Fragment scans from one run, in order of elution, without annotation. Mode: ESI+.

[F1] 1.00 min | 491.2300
491.2302 100
456.2456 2
431.0325 1
412.8697 1
391.1687 1
349.1666 1
340.1842 2
325.1427 1
119.0821 1
59.0626 13

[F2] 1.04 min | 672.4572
655.3142 37
637.2831 2
637.2598 1
599.2529 3
543.1989 2
531.3740 3
343.1472 1
276.2862 2
275.2783 3
274.2740 100

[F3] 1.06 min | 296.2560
296.2557 37
279.1580 22
205.0846 16
149.0229 100
121.0292 2
57.0726 2

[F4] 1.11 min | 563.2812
563.2734 100
546.2451 2
546.2208 2
503.2285 5
483.3986 2
391.1704 2
313.3213 3
268.1754 2
267.1735 3
59.0635 4

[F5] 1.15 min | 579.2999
579.2927 36
562.3994 2
561.2292 1
519.1928 2
421.2305 1
411.1702 1
313.3217 36
313.2295 4
301.1402 100
172.1701 1

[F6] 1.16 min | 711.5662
711.5654 26
633.3998 1
614.4875 3
437.2013 3
313.3211 100
313.2411 5
172.1681 2

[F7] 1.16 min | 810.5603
810.5580 100
793.5328 5
414.2285 2
397.2014 35
291.2289 2
263.1279 2
184.0745 2
177.1135 1
133.0849 1
119.0840 1

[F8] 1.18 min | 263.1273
245.1832 32
203.1151 55
203.1057 44
143.0541 40
143.0187 100
133.0618 60
119.0872 45
111.0415 27
104.9924 45
101.0094 39

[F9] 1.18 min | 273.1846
273.1838 100
256.2656 9
255.2570 13
255.1752 55
231.1229 6
226.1406 7
225.1303 13
213.2412 12
197.1353 6
84.0817 7

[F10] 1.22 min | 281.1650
281.1638 37
264.1495 3
207.0918 24
206.0907 13
151.0281 100
150.0274 96
149.0222 62
123.0322 4
122.0309 3
121.0287 8

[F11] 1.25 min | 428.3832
428.3829 100
393.3392 2
393.2692 2
392.3181 2
263.1222 6
249.1164 4
123.0880 3
102.1272 3
88.1139 8
59.0630 30

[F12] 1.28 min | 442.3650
442.3636 100
425.3027 4
424.3573 2
397.1969 13
382.0754 2
263.1324 4
237.1935 2
133.0621 2
88.1138 4
59.0634 15

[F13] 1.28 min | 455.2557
455.2544 100
438.3456 5
414.2651 2
284.1792 5
283.1661 2
133.0889 2
133.0634 3
119.0816 2
88.1116 2
59.0633 28

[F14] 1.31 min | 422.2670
422.2665 100
405.3227 13
405.1735 14
405.1498 3
387.3318 4
349.1017 14
239.1584 5
223.1302 4
211.2116 4
88.1133 5

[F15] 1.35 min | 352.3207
352.3161 100
335.2969 40
335.2791 59
335.1938 24
292.1648 5
195.1178 10
133.0841 9
109.1046 6
89.0582 6
74.0973 36

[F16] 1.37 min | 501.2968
484.3319 6
484.2993 19
482.9227 13
380.2608 100
126.0405 15
122.0709 82
118.1203 6
59.0847 6
59.0627 95

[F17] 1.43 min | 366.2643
366.2668 40
349.2958 22
348.2907 32
331.2625 14
313.2517 2
279.0913 3
238.2659 1
195.1213 10
133.0856 4
88.1125 100

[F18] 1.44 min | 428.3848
428.3869 100
411.2108 4
392.3210 3
368.2697 4
368.2070 4
327.1850 20
267.1629 51
102.1271 3
88.1100 3
59.0621 25

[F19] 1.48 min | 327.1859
309.2895 6
309.2396 7
268.1617 7
267.1630 100
251.0490 5
251.0015 11
174.9935 9
153.0746 4
152.0648 5
98.9834 16

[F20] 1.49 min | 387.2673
387.2660 100
370.3308 14
352.3245 7
335.2920 9
327.1847 18
327.0812 8
284.2595 18
284.2422 11
267.1637 48
226.2527 10

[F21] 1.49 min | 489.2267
489.2266 100
472.2703 24
429.1638 23
416.2280 8
416.2142 22
392.3319 9
369.1700 13
119.0442 8
105.0696 18
59.0632 10

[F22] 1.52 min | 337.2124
337.2127 70
319.2637 1
279.1010 2
59.0865 1
59.0624 100

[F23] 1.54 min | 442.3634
442.3626 100
425.3044 2
425.1384 2
407.3307 1
407.2482 3
369.0771 1
369.0578 5
313.0000 6
88.1103 5
59.0640 20

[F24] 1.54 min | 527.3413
527.3419 100
510.4295 4
467.1424 1
426.1465 1
406.3091 1
406.2812 20
126.0359 3
122.0710 23
88.1158 1

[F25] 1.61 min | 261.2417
201.0275 5
160.0365 12
160.0013 24
159.0257 12
141.0410 16
141.0050 12
140.0040 57
99.9791 45
98.9761 100
89.0621 12

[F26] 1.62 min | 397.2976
379.3180 13
277.2024 34
271.1561 100
263.1279 66
256.9754 22
249.0528 21
237.0743 21
207.1019 22
135.0800 33
133.0663 27

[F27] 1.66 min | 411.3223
393.2827 15
351.1773 22
351.1284 15
313.1239 34
293.1786 100
175.1447 21
133.0687 4
132.1390 13
59.0628 96

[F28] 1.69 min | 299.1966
299.1952 100
256.9630 7
243.0631 30
216.9439 7
186.9985 41
156.1022 8
153.0152 7
130.9371 33
96.0472 7
59.0650 6

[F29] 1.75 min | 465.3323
465.3347 100
448.3363 7
331.1549 6
301.1487 6
237.1615 4
235.1492 12
235.1385 4
220.1277 6
119.0994 4
59.0623 28

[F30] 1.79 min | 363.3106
363.3139 100
328.2585 7
307.0891 6
281.1808 30
251.0447 20
242.9455 10
195.1226 68
177.1132 9
133.0822 14
59.0622 5

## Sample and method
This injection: run type: pooled QC; method: positive mode QTOF
Study: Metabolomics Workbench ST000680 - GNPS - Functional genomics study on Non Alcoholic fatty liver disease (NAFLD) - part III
